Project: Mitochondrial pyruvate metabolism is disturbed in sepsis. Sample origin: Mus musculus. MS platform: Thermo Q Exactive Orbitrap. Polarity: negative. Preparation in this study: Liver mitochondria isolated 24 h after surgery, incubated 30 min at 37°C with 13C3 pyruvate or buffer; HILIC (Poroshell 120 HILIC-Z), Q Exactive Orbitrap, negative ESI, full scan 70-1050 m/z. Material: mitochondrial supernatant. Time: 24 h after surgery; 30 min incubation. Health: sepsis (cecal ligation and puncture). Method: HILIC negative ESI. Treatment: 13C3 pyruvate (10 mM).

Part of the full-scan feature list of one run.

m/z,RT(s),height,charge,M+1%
200.129,893,2.0e6,-,-
180.041,893,3.3e5,-,-
181.045,893,5.8e6,-,-
71.014,893,8.4e5,-,-
113.022,894,1.3e6,-,-
142.022,895,3.5e5,-,-
216.087,897,3.4e5,-,-
97.029,897,2.5e6,1,6
177.040,897,1.2e6,-,-
155.002,898,7.3e6,-,-
87.009,898,6.0e6,-,-
224.056,898,3.2e6,1,10
112.085,898,7.7e5,-,-
250.108,899,4.1e5,-,-
170.910,899,3.1e5,-,-
111.082,900,9.7e6,-,-
141.019,900,4.0e6,-,-
147.030,900,2.2e6,-,-
158.893,900,3.8e5,-,-
174.908,900,3.6e5,-,-
237.074,900,5.0e5,-,-
176.101,901,1.1e6,-,-
186.973,901,1.0e6,-,-
115.040,902,7.5e6,-,-
156.103,903,4.5e6,-,-
205.035,903,1.8e6,-,-
156.075,903,1.4e6,-,-
130.944,906,9.8e6,-,-
147.030,906,1.8e6,-,-
167.035,907,4.4e5,-,-
115.920,908,8.2e5,-,-
185.009,908,7.9e5,-,-
227.090,910,3.8e5,-,-
257.103,910,4.3e5,-,-
180.066,912,5.0e5,-,-
144.045,912,3.3e5,-,-
208.134,915,3.1e6,-,-
228.123,915,2.7e6,1,12
159.066,915,2.1e6,-,-
272.113,915,1.7e6,1,15
